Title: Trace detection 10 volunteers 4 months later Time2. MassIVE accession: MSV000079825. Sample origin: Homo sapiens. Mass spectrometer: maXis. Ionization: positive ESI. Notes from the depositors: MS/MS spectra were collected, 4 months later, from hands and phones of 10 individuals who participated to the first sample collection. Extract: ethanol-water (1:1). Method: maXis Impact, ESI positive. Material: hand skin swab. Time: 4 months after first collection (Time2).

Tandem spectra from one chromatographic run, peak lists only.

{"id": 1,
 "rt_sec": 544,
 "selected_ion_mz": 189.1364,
 "peaks": [[189.1367, 100], [187.0528, 12], [160.1021, 10], [174.1208, 9], [159.0838, 3]]}

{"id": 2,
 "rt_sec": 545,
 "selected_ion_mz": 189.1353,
 "peaks": [[189.1368, 100], [149.1189, 25], [132.9808, 25], [129.9867, 19], [147.9270, 15], [165.9437, 15]]}

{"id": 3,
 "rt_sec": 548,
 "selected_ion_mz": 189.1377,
 "peaks": [[189.1382, 100], [114.1564, 14], [129.9872, 14], [106.9071, 13], [149.1164, 12], [108.9001, 11], [134.0968, 7], [172.1101, 6]]}

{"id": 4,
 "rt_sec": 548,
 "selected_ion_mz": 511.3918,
 "peaks": [[511.3948, 100], [441.2947, 39], [142.9382, 22], [508.5877, 21], [442.2978, 20], [158.9662, 16], [268.2973, 16], [231.0815, 14], [227.2222, 13], [446.8836, 13]]}

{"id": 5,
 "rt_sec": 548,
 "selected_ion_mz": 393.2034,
 "peaks": [[393.2060, 100], [149.0217, 16], [82.9414, 14], [353.3729, 13], [158.9637, 11], [226.9446, 11], [199.1460, 11], [391.2522, 9], [257.9285, 9], [327.1434, 8]]}

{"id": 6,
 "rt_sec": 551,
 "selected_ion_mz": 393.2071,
 "peaks": [[393.2082, 100], [158.9665, 22], [99.1130, 22], [353.1249, 20], [275.2653, 19], [226.9515, 17], [391.2174, 17], [82.9429, 15], [149.0212, 14], [273.7616, 13]]}

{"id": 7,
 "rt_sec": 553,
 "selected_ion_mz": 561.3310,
 "peaks": [[493.3463, 100], [327.2539, 46], [559.3922, 22], [494.3426, 20], [558.9178, 12], [527.8375, 12], [328.2560, 11], [338.3429, 11], [559.4940, 11], [422.8842, 11]]}

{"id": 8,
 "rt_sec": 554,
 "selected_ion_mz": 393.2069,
 "peaks": [[393.2113, 100], [145.1022, 15], [216.9195, 14], [132.9859, 12], [391.3231, 12], [200.9560, 12], [280.1649, 10], [302.2297, 10], [265.9618, 10], [249.2700, 8]]}

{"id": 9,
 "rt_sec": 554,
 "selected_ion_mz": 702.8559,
 "peaks": [[226.9506, 100], [700.5888, 51], [430.9093, 43], [700.8113, 32], [700.4971, 32], [699.4954, 30], [498.8982, 25], [689.8483, 22], [690.9673, 22], [362.9136, 21]]}

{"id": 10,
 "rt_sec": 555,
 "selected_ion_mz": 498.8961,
 "peaks": [[226.9506, 100], [496.5722, 83], [158.9603, 55], [495.5634, 27], [497.3699, 20], [294.9323, 17], [362.9352, 13], [456.3197, 12], [495.8299, 12], [250.1558, 11]]}

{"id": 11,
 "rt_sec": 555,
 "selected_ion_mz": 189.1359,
 "peaks": [[189.1373, 100], [150.1236, 17], [149.1158, 17], [80.9430, 14], [147.9625, 12]]}

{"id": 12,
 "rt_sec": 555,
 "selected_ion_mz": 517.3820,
 "peaks": [[517.3807, 100], [233.1115, 55], [515.3580, 52], [515.3488, 50], [381.3023, 31], [514.5278, 27], [136.1158, 22], [243.1233, 22], [244.1640, 21], [150.1212, 20]]}

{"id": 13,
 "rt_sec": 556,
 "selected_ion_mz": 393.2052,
 "peaks": [[393.2082, 100], [226.9636, 20], [346.7883, 16], [285.0018, 14], [145.1017, 12], [202.0459, 12], [391.3300, 11], [391.1960, 10], [322.2473, 9], [262.7865, 1]]}

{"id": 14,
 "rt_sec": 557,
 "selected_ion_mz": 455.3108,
 "peaks": [[455.3161, 100], [453.5198, 41], [452.5261, 41], [453.3707, 30], [256.2929, 20], [385.1808, 19], [317.1621, 18], [226.9459, 15], [249.2598, 14], [337.9979, 13]]}

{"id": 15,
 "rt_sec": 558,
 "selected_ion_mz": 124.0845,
 "peaks": [[124.0862, 100], [105.9519, 18], [103.9540, 12], [82.9412, 12], [106.1202, 5]]}

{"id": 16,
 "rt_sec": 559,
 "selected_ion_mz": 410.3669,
 "peaks": [[410.3691, 100], [338.3340, 54], [358.3119, 43], [125.0607, 30], [265.2575, 29], [107.9694, 26], [331.3174, 26], [348.3286, 26], [248.2024, 25], [137.1328, 24]]}

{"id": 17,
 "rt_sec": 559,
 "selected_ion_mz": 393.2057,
 "peaks": [[393.2059, 100], [90.9754, 14], [90.9887, 12], [226.9571, 12], [175.1520, 10], [265.9614, 8], [325.2127, 8], [323.2524, 7]]}

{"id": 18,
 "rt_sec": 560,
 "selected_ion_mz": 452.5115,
 "peaks": [[452.5163, 100], [90.0532, 11], [437.3835, 8], [200.2379, 8], [158.9735, 8], [318.8732, 7], [242.2825, 6], [298.3413, 6], [381.0016, 6], [413.2677, 6]]}

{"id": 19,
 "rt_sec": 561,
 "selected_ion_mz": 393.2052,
 "peaks": [[167.0413, 100], [90.9833, 92], [120.9884, 78], [323.1213, 78], [304.2543, 71], [145.1001, 52], [226.9438, 52], [350.3572, 44], [348.2445, 40], [315.2632, 10]]}

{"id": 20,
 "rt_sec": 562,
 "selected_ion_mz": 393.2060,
 "peaks": [[393.2106, 100], [149.0240, 29], [200.9587, 16], [90.9736, 15], [134.9971, 12], [216.9223, 12], [159.1117, 12], [365.3131, 11], [368.0762, 11], [242.0518, 11]]}

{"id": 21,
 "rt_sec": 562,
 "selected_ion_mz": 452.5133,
 "peaks": [[452.5173, 100], [270.3157, 11], [429.2186, 9], [258.2961, 8], [251.2061, 8], [158.9636, 8], [112.0735, 8], [284.3376, 8], [240.2561, 7], [281.1450, 7]]}

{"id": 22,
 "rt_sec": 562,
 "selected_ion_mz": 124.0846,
 "peaks": [[124.0873, 100], [105.9530, 20], [121.9642, 15], [95.0484, 11], [106.9503, 5]]}

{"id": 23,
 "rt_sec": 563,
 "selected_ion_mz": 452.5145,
 "peaks": [[452.5174, 100], [298.3439, 9], [334.1015, 9], [284.3303, 6], [268.2943, 6], [198.2204, 6], [301.1469, 6], [261.1501, 6], [235.2382, 6], [339.2872, 6]]}

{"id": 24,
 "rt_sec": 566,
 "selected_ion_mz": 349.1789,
 "peaks": [[349.1841, 100], [319.2933, 5], [181.1611, 4], [164.1444, 4], [249.2072, 4], [347.1988, 4], [321.3210, 4], [189.1606, 3], [304.2676, 3], [233.1891, 3]]}

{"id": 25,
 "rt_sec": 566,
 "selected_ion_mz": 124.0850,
 "peaks": [[124.0858, 100], [105.9535, 43], [106.1184, 10]]}

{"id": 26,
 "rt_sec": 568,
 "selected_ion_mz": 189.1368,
 "peaks": [[149.1170, 100], [148.9346, 66], [149.9248, 52], [106.9032, 48], [174.1217, 42], [147.9314, 21], [155.8205, 10]]}

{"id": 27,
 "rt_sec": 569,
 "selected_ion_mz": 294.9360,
 "peaks": [[226.9487, 100], [158.9628, 31], [90.9753, 16], [293.1811, 9], [227.9703, 7], [259.2308, 6], [149.1382, 5], [237.8527, 3], [266.0167, 2]]}

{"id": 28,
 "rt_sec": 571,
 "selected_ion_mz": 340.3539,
 "peaks": [[311.1387, 100], [88.0814, 98], [139.1098, 97], [170.1526, 75], [338.1078, 75], [338.3400, 71], [205.0796, 60], [321.3278, 57], [254.2441, 41], [102.0859, 21]]}

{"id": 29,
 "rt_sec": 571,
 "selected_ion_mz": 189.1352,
 "peaks": [[189.1387, 100], [148.1123, 11], [149.1143, 11], [106.9032, 11], [174.1243, 10], [161.1269, 9], [147.9320, 9]]}

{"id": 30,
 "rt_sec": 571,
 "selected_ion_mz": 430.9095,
 "peaks": [[226.9508, 100], [158.9620, 85], [90.9758, 43], [294.9389, 26], [226.9889, 14], [362.9216, 14], [429.3707, 14], [227.9629, 14], [134.9975, 14], [429.3192, 13]]}

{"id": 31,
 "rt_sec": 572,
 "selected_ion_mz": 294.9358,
 "peaks": [[226.9512, 100], [158.9626, 63], [90.9763, 48], [217.2133, 16], [293.1072, 14], [107.0824, 14], [121.0957, 14], [182.1943, 13], [109.0978, 13], [275.1217, 12]]}

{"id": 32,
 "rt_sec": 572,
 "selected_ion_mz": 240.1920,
 "peaks": [[240.1957, 100], [182.1594, 17], [158.9642, 14], [125.0938, 12], [170.1164, 11], [152.1065, 9], [222.1988, 9], [181.1669, 8], [170.9663, 8], [123.0815, 7]]}

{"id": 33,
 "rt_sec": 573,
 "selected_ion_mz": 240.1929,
 "peaks": [[240.1954, 100], [181.1607, 12], [158.9585, 11], [129.1104, 9], [95.0813, 8], [90.9735, 8], [182.1372, 3], [222.1861, 2]]}

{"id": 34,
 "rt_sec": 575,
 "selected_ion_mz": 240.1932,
 "peaks": [[240.1956, 100], [125.0923, 18], [145.0921, 10], [129.1056, 10], [181.1545, 10], [95.0811, 9], [163.1407, 9], [158.9582, 6], [158.9080, 5], [228.2065, 5]]}

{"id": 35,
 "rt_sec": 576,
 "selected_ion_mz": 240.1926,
 "peaks": [[240.1960, 100], [157.0825, 13], [216.0413, 11], [182.1565, 10], [90.9808, 10], [222.1837, 8], [112.0716, 6], [158.9583, 6]]}

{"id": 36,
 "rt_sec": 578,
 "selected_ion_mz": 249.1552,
 "peaks": [[249.1590, 100], [234.1177, 35], [120.0796, 21]]}

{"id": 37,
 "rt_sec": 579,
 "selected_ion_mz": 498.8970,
 "peaks": [[226.9519, 100], [158.9625, 90], [362.9229, 71], [227.9477, 28], [496.8144, 23], [496.5614, 22], [298.2736, 22], [150.9274, 21], [295.9546, 20], [296.9380, 19]]}

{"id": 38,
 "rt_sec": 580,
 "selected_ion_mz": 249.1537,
 "peaks": [[249.1560, 100], [191.0286, 28], [207.1414, 28], [221.9868, 23], [235.1190, 22]]}

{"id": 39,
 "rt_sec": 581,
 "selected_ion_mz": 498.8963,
 "peaks": [[226.9517, 100], [158.9610, 40], [362.9223, 37], [90.9752, 29], [430.9180, 23], [496.5652, 13], [497.3020, 13], [472.8198, 12], [362.9802, 12], [254.2809, 11]]}

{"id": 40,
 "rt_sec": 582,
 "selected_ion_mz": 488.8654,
 "peaks": [[216.9232, 100], [226.9510, 72], [422.8828, 49], [472.3309, 41], [487.2396, 38], [158.9615, 37], [447.3410, 33], [294.9210, 28], [352.9061, 27], [434.8724, 27]]}

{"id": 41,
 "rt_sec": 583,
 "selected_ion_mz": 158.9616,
 "peaks": [[90.9752, 100], [158.9632, 21], [103.9517, 8], [91.9798, 7], [135.9834, 7], [108.9910, 5], [91.0342, 3]]}

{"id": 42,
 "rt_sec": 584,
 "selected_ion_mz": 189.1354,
 "peaks": [[189.1367, 100], [149.1232, 23], [150.0091, 23], [116.0542, 19], [147.9346, 18], [120.9701, 16], [134.0916, 16], [106.9087, 13], [129.9889, 12], [149.9287, 11]]}

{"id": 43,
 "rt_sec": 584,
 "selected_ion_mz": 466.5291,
 "peaks": [[466.5305, 100], [129.9867, 13], [298.3399, 11], [242.2801, 10], [271.9861, 8], [184.8894, 8], [464.3655, 8], [270.3114, 8], [278.2117, 8], [391.2467, 8]]}

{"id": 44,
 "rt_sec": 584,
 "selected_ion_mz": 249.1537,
 "peaks": [[124.8935, 100], [205.0840, 94], [207.0582, 69], [199.8648, 12]]}

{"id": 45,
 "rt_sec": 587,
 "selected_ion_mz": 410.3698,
 "peaks": [[410.3718, 100], [376.3281, 26], [348.3271, 20], [368.3754, 19], [377.3282, 14], [349.2036, 12], [107.0783, 11], [125.1347, 11], [315.3109, 11], [226.9525, 11]]}

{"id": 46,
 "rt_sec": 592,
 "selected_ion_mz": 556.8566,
 "peaks": [[216.9213, 100], [158.9617, 98], [230.9216, 74], [352.8969, 72], [226.9517, 55], [227.9672, 55], [217.0488, 51], [160.9651, 49], [531.3514, 48], [553.8861, 47]]}

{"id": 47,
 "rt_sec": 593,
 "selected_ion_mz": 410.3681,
 "peaks": [[348.3265, 100], [393.3683, 90], [350.3351, 89], [338.3463, 80], [376.3237, 78], [292.2633, 69], [137.1349, 53], [125.1327, 52], [141.1243, 51], [233.2295, 50]]}

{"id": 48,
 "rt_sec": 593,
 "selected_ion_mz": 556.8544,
 "peaks": [[226.9499, 100], [216.9242, 93], [352.8911, 93], [354.8948, 89], [420.8839, 69], [158.9637, 55], [90.9749, 39], [173.0836, 37], [117.0931, 36], [90.9930, 33]]}

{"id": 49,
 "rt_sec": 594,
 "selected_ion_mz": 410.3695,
 "peaks": [[376.3198, 100], [338.3474, 96], [348.3322, 63], [321.3071, 53], [123.1215, 46], [97.1010, 44], [278.2135, 44], [156.1365, 41], [377.3295, 41], [349.3369, 40]]}

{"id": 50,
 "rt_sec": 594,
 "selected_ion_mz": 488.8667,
 "peaks": [[216.9240, 100], [226.9527, 88], [158.9651, 51], [107.9679, 40], [421.8839, 38], [270.9226, 34], [150.1312, 34], [162.9373, 33], [473.6806, 32], [90.9778, 30]]}

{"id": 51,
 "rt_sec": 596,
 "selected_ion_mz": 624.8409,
 "peaks": [[226.9496, 100], [216.9193, 76], [430.9080, 56], [395.3717, 55], [218.9115, 40], [556.8566, 40], [488.8732, 39], [505.5450, 34], [90.9775, 34], [577.3137, 34]]}

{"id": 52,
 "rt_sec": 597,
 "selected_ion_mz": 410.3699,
 "peaks": [[376.3174, 100], [350.3463, 64], [393.3477, 53], [348.3297, 49], [377.3136, 40], [161.1292, 38], [317.2661, 31], [268.2585, 25], [123.0393, 24], [333.3216, 24]]}

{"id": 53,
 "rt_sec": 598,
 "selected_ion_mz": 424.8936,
 "peaks": [[288.9195, 100], [220.9292, 42], [90.9745, 20], [214.9178, 13], [232.9407, 12], [380.8897, 11], [149.1332, 10], [422.3788, 10], [418.8722, 10], [98.0697, 9]]}

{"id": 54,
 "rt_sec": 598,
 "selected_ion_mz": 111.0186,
 "peaks": [[101.0111, 100], [79.0146, 97], [109.0156, 86], [100.0126, 78], [97.0318, 61], [98.0047, 54], [106.0116, 48], [91.0266, 48], [88.0194, 47], [88.0053, 46]]}

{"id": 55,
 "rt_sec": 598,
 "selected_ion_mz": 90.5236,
 "peaks": [[79.0172, 100], [88.0218, 92], [81.9923, 13], [78.9891, 11], [79.0793, 6], [88.1240, 4], [79.0553, 4]]}

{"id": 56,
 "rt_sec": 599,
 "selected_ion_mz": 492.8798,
 "peaks": [[288.9215, 100], [220.9347, 83], [367.8238, 21], [442.8489, 21], [90.9725, 20], [214.9129, 20], [461.8750, 20], [468.8819, 19], [226.9534, 18], [289.9226, 18]]}

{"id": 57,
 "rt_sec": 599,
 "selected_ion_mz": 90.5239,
 "peaks": [[88.0221, 100], [79.0165, 89], [88.0015, 14], [87.9410, 8], [77.9260, 8], [78.9961, 8], [77.9981, 7], [83.9922, 7], [87.0065, 6], [80.0700, 3]]}

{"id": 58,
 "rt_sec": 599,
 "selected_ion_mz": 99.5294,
 "peaks": [[88.0211, 100], [98.0106, 68], [79.0194, 67], [88.0003, 64], [89.0043, 61], [97.0121, 60], [80.9354, 47], [82.0121, 46], [88.9667, 44], [79.9934, 39]]}

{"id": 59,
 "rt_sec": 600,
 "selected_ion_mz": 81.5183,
 "peaks": [[79.0166, 100], [75.0127, 13], [80.0112, 9]]}

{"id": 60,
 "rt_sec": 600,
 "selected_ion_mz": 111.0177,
 "peaks": [[100.0142, 100], [87.0025, 60], [88.0210, 58], [97.0269, 54], [79.0147, 53], [109.0162, 52], [88.0037, 44], [97.0072, 42], [99.0120, 39], [111.0161, 33]]}
